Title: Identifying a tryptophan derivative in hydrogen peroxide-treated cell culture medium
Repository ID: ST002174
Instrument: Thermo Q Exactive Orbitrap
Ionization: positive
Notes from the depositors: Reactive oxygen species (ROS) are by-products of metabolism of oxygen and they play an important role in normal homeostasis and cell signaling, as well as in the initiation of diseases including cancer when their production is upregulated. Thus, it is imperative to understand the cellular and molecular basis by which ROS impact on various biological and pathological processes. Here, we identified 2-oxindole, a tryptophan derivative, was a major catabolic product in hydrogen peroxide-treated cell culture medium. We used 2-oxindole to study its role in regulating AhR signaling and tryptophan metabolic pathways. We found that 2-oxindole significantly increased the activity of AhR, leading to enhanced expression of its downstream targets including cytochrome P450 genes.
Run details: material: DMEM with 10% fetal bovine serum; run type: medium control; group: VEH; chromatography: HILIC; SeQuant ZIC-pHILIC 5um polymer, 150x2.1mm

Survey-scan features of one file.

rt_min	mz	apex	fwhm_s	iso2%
7.41	146.0809	4.2e4	17	-
7.41	466.2266	4.1e4	39	-
7.41	132.5231	3.8e4	8	-
7.41	120.0445	3.7e4	13	-
7.41	166.0969	3.4e4	33	-
7.41	213.0916	3.4e4	19	-
7.41	130.0864	3.3e4	21	-
7.41	419.2237	3.2e4	14	-
7.41	463.1590	2.7e4	25	-
7.44	259.1026	8.2e4	17	-
7.44	206.1290	7.6e4	5	-
7.44	141.1230	7.3e4	14	-
7.44	266.1601	6.0e4	13	-
7.44	139.0291	5.7e4	16	-
7.44	179.0299	5.4e4	12	-
7.44	408.2215	4.6e4	43	-
7.44	135.1166	4.4e4	38	-
7.44	198.0745	3.3e4	18	-
7.44	145.0133	3.1e4	29	-
7.44	171.0757	2.9e4	25	-
7.44	312.1098	2.9e4	22	-
7.44	348.1732	2.5e4	18	-
7.46	132.1839	2.3e5	16	-
7.46	102.0665	8.4e4	12	-
7.46	92.0950	6.1e4	21	-
7.46	139.2076	4.9e4	14	-
7.46	157.0482	4.6e4	17	-
7.46	183.1850	4.3e4	25	-
7.46	121.0720	3.8e4	11	-
7.46	435.2014	2.8e4	8	-
7.46	85.0290	2.7e4	14	-
7.48	186.1231	4.8e4	43	-
7.48	204.0689	3.5e4	14	-
7.48	142.0858	2.9e4	11	-
7.50	135.0375	9.6e4	16	-
7.50	136.0866	2.6e4	15	-
7.53	137.0708	5.2e4	20	-
7.53	76.0763	5.1e4	19	-
7.53	195.0984	5.1e4	12	-
7.53	125.0380	4.6e4	35	-
7.53	166.0642	2.9e4	36	-
7.53	253.2264	2.6e4	31	-
7.55	134.0630	2.3e5	17	-
7.55	136.0634	1.6e5	18	-
7.55	84.0449	6.0e4	22	-
7.55	456.8815	2.7e4	40	-
7.57	176.0926	3.2e5	17	-
7.57	165.0857	2.5e5	15	-
7.57	237.0860	1.9e5	19	-
7.57	164.0823	7.9e4	16	-
7.57	137.0161	4.6e4	9	-
7.57	87.0549	3.3e4	16	-
7.59	307.0427	3.3e5	22	9
7.59	150.0660	2.6e5	14	-
7.59	162.0755	1.9e5	14	-
7.59	189.0741	1.4e5	17	-
7.59	133.0596	1.1e5	17	-
7.59	206.1291	1.0e5	12	-
7.59	163.0789	6.6e4	17	-
7.59	209.0513	5.4e4	11	-
7.59	138.0426	4.7e4	19	-
7.59	89.0553	4.5e4	13	-
7.59	175.0708	3.5e4	15	-
7.59	270.0840	3.2e4	17	-
7.59	264.0070	3.1e4	13	-
7.59	435.1720	3.1e4	9	-
7.59	204.1760	3.0e4	5	-
7.59	216.0970	3.0e4	9	-
7.59	211.0559	3.0e4	14	-
7.59	376.0464	2.5e4	11	-
7.61	135.0385	6.4e4	17	-
7.61	131.0533	4.4e4	22	-
7.61	404.0309	3.5e4	15	-
7.61	159.0272	2.8e4	16	-
7.61	239.1051	2.7e4	18	-
7.63	141.0655	2.6e4	14	-
7.63	138.1218	2.5e4	10	-
7.65	167.0528	1.7e5	17	-
7.65	167.1326	9.2e4	12	-
7.65	137.0165	5.2e4	9	-
7.65	137.0753	3.5e4	13	-
7.65	123.9407	2.9e4	13	-
7.65	103.9556	2.6e4	9	-
7.68	270.0902	1.9e5	17	-
7.68	400.1813	1.7e5	17	-
7.68	125.0822	1.3e5	130	-
7.68	127.0614	1.1e5	15	-
7.68	145.1331	6.3e4	14	-
7.68	332.0953	6.1e4	26	-
7.68	225.0286	6.0e4	14	-
7.68	184.0023	5.3e4	14	-
7.68	168.0249	4.8e4	11	-
7.68	258.0926	4.7e4	14	-
7.68	277.9210	3.6e4	11	-
7.68	129.0659	3.4e4	88	-
7.68	144.9500	3.4e4	43	-
7.68	407.1984	3.3e4	19	-
7.68	296.0520	2.8e4	10	-
7.68	706.3247	2.6e4	13	-
7.70	139.0891	3.4e5	9	-
7.70	107.9671	3.1e5	19	-
7.70	200.0480	1.9e5	19	-
7.70	319.0534	7.1e4	21	-
7.70	192.9438	6.0e4	16	-
7.70	213.0937	5.2e4	30	-
7.70	140.1248	5.2e4	11	-
7.70	177.0766	4.7e4	17	-
7.70	148.9929	4.6e4	19	-
7.70	438.2411	4.3e4	10	-
7.70	100.0396	3.1e4	25	-
7.72	132.0185	2.8e5	5	-
7.72	210.0785	2.4e5	15	-
7.72	301.0919	1.8e5	26	-
7.72	92.0944	1.6e5	13	-
7.72	92.1263	1.6e5	12	-
7.72	206.1028	1.3e5	7	-
7.72	118.0627	1.0e5	17	-
7.72	204.0551	9.3e4	19	-
7.72	265.0630	8.9e4	19	-
7.72	74.0872	7.7e4	8	-
7.72	325.1971	6.3e4	13	-
7.72	132.2851	4.7e4	12	-
7.72	97.0652	4.6e4	10	-
7.72	320.2419	4.2e4	13	-
7.72	348.1602	4.2e4	10	-
7.72	514.3105	3.7e4	12	-
7.72	227.1124	3.3e4	10	-
7.72	292.0659	3.1e4	17	-
7.72	461.6278	2.8e4	12	-
7.72	235.0493	2.6e4	13	-
7.74	112.0507	1.4e5	18	-
7.74	154.0833	1.2e5	17	-
7.74	416.2592	9.6e4	12	-
7.74	139.2077	6.6e4	17	-
7.74	115.0755	6.3e4	14	-
7.74	180.1450	5.9e4	12	-
7.74	215.0935	4.5e4	31	-
7.74	277.1498	3.9e4	16	-
7.74	217.0956	3.7e4	17	-
7.74	353.4305	3.0e4	25	-
7.74	92.1586	2.9e4	14	-
7.76	212.1495	1.7e5	8	-
7.76	263.1954	8.2e4	12	-
7.76	82.0656	7.4e4	14	-
7.76	370.2322	6.7e4	17	-
7.76	216.0848	5.3e4	22	-
7.76	131.6819	4.5e4	14	-
7.76	132.5233	4.1e4	13	-
7.76	432.2367	4.1e4	13	-
7.76	120.0656	3.9e4	22	-
7.76	131.6853	3.6e4	12	-
7.76	319.0953	3.4e4	49	-
7.76	133.8426	3.4e4	7	-
7.76	292.1944	3.2e4	12	-
7.76	226.1943	3.0e4	28	-
7.76	145.0134	2.8e4	28	-
7.76	186.9371	2.7e4	31	-
7.76	445.2583	2.5e4	8	-
7.78	343.1884	1.8e5	17	-
7.78	173.1279	1.7e5	17	-
7.78	115.0607	9.7e4	16	-
7.78	106.0500	8.0e4	6	-
7.78	423.2761	6.9e4	10	-
7.78	467.1872	3.8e4	22	-
7.78	176.0926	3.4e4	9	-
7.78	628.3177	3.3e4	21	-
7.78	904.7745	3.3e4	19	-
7.78	279.2543	2.8e4	13	-
7.78	469.2757	2.6e4	16	-
7.78	114.0574	2.5e4	15	-
7.78	327.0070	2.5e4	21	-
7.80	91.1074	2.6e5	16	-
7.80	132.0189	2.3e5	7	-
7.80	80.0500	9.3e4	18	-
7.80	74.0872	8.2e4	8	-
7.80	94.0455	6.4e4	12	-
7.80	285.1773	6.0e4	14	-
7.80	326.1911	5.6e4	13	-
7.80	130.0864	4.7e4	18	-
7.80	261.0424	4.1e4	13	-
7.80	153.0705	3.8e4	15	-
7.82	86.0532	1.3e5	7	-
7.82	236.1233	9.4e4	16	-
7.82	139.0291	8.0e4	16	-
7.82	125.0380	6.7e4	5	-
7.82	342.1686	5.9e4	14	-
7.82	336.1750	5.0e4	11	-
7.82	211.9255	4.7e4	30	-
7.82	350.2056	4.6e4	17	-
7.82	227.1071	3.7e4	9	-
7.82	137.1122	3.6e4	19	-
7.82	113.0540	3.5e4	12	-
7.82	270.2127	3.4e4	12	-
7.82	262.1275	3.2e4	17	-
7.82	192.0858	3.1e4	18	-
7.85	139.1489	3.3e5	12	-
7.85	212.1512	1.7e5	15	-
7.85	176.0651	1.6e5	11	-
7.85	206.1030	1.6e5	10	-
7.85	280.1379	1.5e5	18	-
7.85	127.0727	1.1e5	15	-
7.85	118.1099	8.8e4	4	-
7.85	118.0635	8.3e4	9	-
7.85	252.1008	6.6e4	15	-
7.85	266.1602	4.0e4	28	-
7.85	251.1241	3.0e4	12	-
7.85	286.1517	2.9e4	7	-
7.85	349.1858	2.8e4	9	-
7.85	248.1484	2.8e4	12	-
7.85	235.0894	2.8e4	16	-
7.85	119.0833	2.5e4	8	-
7.87	106.0498	2.4e5	5	-
7.87	194.0839	1.0e5	39	-
7.87	227.0629	7.4e4	20	-
7.87	117.1023	5.4e4	15	-
7.87	300.6441	4.1e4	13	-
7.87	302.1198	3.6e4	16	-
7.87	114.0664	3.4e4	24	-
7.89	98.0717	1.4e5	6	-
7.89	111.0556	5.3e4	74	-
7.89	123.0555	5.3e4	13	-
7.89	194.0474	5.1e4	20	-
7.89	137.0821	4.5e4	8	-
7.89	166.0971	3.8e4	47	-
7.89	136.0867	3.1e4	12	-
7.89	111.0919	2.8e4	11	-
7.89	93.0407	2.5e4	41	-
7.89	259.1171	2.5e4	67	-
7.91	150.0243	3.2e5	11	-
7.91	156.0356	2.9e5	10	-
7.91	133.0590	8.7e4	12	-
7.91	121.0397	5.1e4	17	-
7.91	232.1170	4.8e4	25	-
7.91	122.0715	3.7e4	10	-
7.91	88.0398	3.5e4	18	-
7.91	197.1642	3.2e4	19	-
7.91	146.0810	2.9e4	12	-
7.94	149.9575	9.7e4	15	-
7.94	192.0236	6.3e4	18	-
7.94	172.0397	5.6e4	17	-
7.94	157.0781	5.1e4	24	-
7.94	400.8860	4.7e4	20	-
7.94	212.2621	4.5e4	11	-
7.94	144.1016	4.2e4	19	-
7.94	139.0795	2.8e4	15	-
7.94	133.1148	2.8e4	11	-
7.97	151.0576	2.2e5	14	-
7.97	154.0720	1.5e5	20	-
7.97	150.1579	1.1e5	9	-
7.97	156.1777	1.1e5	11	-
7.97	155.9651	9.0e4	13	-
7.97	151.0551	8.9e4	14	-
7.97	205.0813	8.3e4	20	-
7.97	361.1447	6.4e4	14	-
7.97	166.1070	5.9e4	13	-
7.97	170.0418	4.1e4	20	-
7.97	149.9913	3.0e4	11	-
7.97	105.0371	2.6e4	10	-
8.00	107.0657	3.5e5	16	-
8.00	157.0710	2.3e5	14	-
8.00	140.0441	2.2e5	16	-
8.00	212.0391	1.5e5	25	-
8.00	91.0402	1.5e5	13	-
8.00	87.0268	1.2e5	16	-
8.00	205.0429	7.2e4	13	-
8.00	178.0534	5.6e4	16	-
8.00	367.1588	5.0e4	16	-
8.00	270.0572	4.4e4	14	-
8.00	89.0424	3.1e4	16	-
8.00	93.0452	2.9e4	35	-
8.00	75.0559	2.9e4	45	-
8.00	260.0936	2.5e4	14	-
8.00	315.1573	2.5e4	58	-
8.03	228.0346	6.4e4	12	-
8.03	161.0915	5.5e4	17	-
8.03	157.0644	4.3e4	19	-
8.03	134.0310	3.4e4	13	-
8.03	219.0673	2.6e4	17	-
8.05	200.0353	1.7e5	16	-
8.05	194.0215	1.6e5	16	-
8.05	243.0521	1.2e5	16	13
8.05	133.0043	9.0e4	15	-
8.05	138.0193	8.5e4	15	-
8.05	205.1495	6.9e4	20	-
8.05	108.0603	4.9e4	13	-
8.05	234.0485	4.6e4	15	-
8.05	188.1165	4.5e4	20	-
8.05	157.0968	3.8e4	28	-
8.05	206.0934	3.5e4	25	-
8.05	253.0057	3.1e4	17	-
8.05	213.0533	2.7e4	16	-
8.05	248.6376	2.7e4	23	-
8.05	109.0843	2.7e4	9	-
8.05	327.0918	2.6e4	8	-
8.07	249.0600	1.2e5	18	-
8.07	159.0914	9.8e4	18	-
8.07	133.0598	9.2e4	9	-
8.07	138.0773	8.3e4	19	-
8.07	118.0653	7.5e4	21	-
8.07	144.0805	6.6e4	17	-
8.07	111.0593	6.2e4	13	-
8.07	157.0781	5.6e4	9	-
8.07	272.1248	3.9e4	16	-
8.07	149.0232	3.8e4	58	-
8.07	213.0942	3.6e4	18	-
8.07	145.0135	2.8e4	30	-
8.07	139.0801	2.8e4	9	-
8.07	240.0277	2.5e4	17	-
8.09	156.1080	2.4e5	10	-
8.09	146.0599	1.5e5	17	-
8.09	132.0809	4.8e4	17	-
8.09	70.0657	4.4e4	15	-
8.09	199.1991	4.2e4	22	-
8.09	416.1836	3.8e4	17	-
8.09	124.0424	3.7e4	9	-
8.09	160.0600	3.5e4	16	-
8.11	156.0356	3.1e5	6	-
8.11	164.0914	1.4e5	19	-
8.11	184.0709	4.7e4	18	-
8.11	157.0972	3.6e4	8	-
8.11	166.9797	3.2e4	82	-
8.11	276.0712	3.1e4	16	-
8.11	449.2197	3.0e4	24	-
8.14	227.1131	2.8e4	21	-
8.16	88.0915	7.8e4	11	-
8.16	88.0614	7.5e4	9	-
8.20	138.0546	2.9e5	15	-
8.20	90.0918	2.1e5	233	-
8.20	112.0872	9.1e4	142	-
8.20	157.0604	4.0e4	23	-
8.22	288.1544	2.5e4	22	-
8.25	198.1959	3.2e5	35	-
8.25	120.0657	5.5e4	38	-
8.29	222.0965	9.0e4	16	-
8.29	191.1020	4.8e4	23	-
8.29	100.0510	2.6e4	25	-
8.31	244.0784	3.4e5	16	9
8.31	204.0862	2.3e5	15	-
8.31	192.1240	1.4e5	19	-
8.31	187.1072	8.6e4	22	-
8.31	258.1188	7.6e4	17	-
8.31	200.1751	6.2e4	18	-
8.31	221.0913	5.2e4	25	-
8.31	113.0542	4.4e4	14	-
8.31	186.0756	4.1e4	19	-
8.31	396.9149	3.8e4	45	-
8.31	114.0575	3.8e4	15	-
8.31	225.1954	3.3e4	34	-
8.31	145.0969	2.9e4	17	-
8.34	247.1021	2.1e5	17	-
8.34	112.0508	1.1e5	18	-
8.34	244.0919	7.2e4	15	-
8.34	269.0837	3.6e4	17	-
8.34	299.1090	3.3e4	39	-
8.36	115.0608	2.4e5	14	-
8.36	245.0953	5.0e4	17	-
8.36	190.1171	3.0e4	22	-
8.38	173.0417	3.3e4	18	-
8.41	210.1346	2.0e5	17	-
8.41	246.0988	4.5e4	15	-
8.41	246.0941	3.6e4	19	-
8.41	132.9646	3.3e4	60	-
8.41	218.9357	2.9e4	32	-
8.43	237.0862	8.9e4	19	-
8.43	221.1126	3.7e4	23	-
8.48	139.0500	1.1e5	27	-
8.48	105.0743	5.5e4	45	-
8.48	202.9210	2.6e4	31	-
8.50	257.1235	5.6e4	25	-
8.52	203.1386	1.0e5	16	11
8.52	182.0477	6.6e4	16	-
8.52	261.1201	3.0e4	33	-
8.54	141.0507	1.6e5	29	9
8.54	122.0065	7.3e4	33	-
8.54	222.1343	6.1e4	21	-
8.54	120.9724	4.2e4	32	-
8.54	100.0397	4.1e4	38	-
8.54	391.9595	3.5e4	39	-
8.54	278.9022	3.0e4	33	-
8.54	162.9287	2.6e4	30	-
8.57	198.1232	1.4e5	14	-
8.57	145.9853	6.6e4	68	-
8.57	137.9837	6.2e4	28	-
8.57	120.1020	6.1e4	12	-
8.57	144.9273	3.8e4	32	-
8.59	212.1515	8.9e4	23	-
8.59	148.0965	8.2e4	15	-
8.59	229.1539	5.3e4	18	-
8.59	174.0382	3.3e4	18	-
8.59	213.0727	2.7e4	33	-
8.59	186.9435	2.6e4	28	-
8.66	118.0627	1.1e5	4	-
8.66	118.1092	1.1e5	4	-
8.66	337.1130	3.1e4	27	-
8.68	118.0641	1.3e5	7	-
8.68	81.0453	4.6e4	33	-
8.68	104.0900	2.6e4	27	-
8.71	130.0861	6.3e4	33	-
8.71	84.0813	5.2e4	19	-
8.71	220.0397	3.5e4	9	-
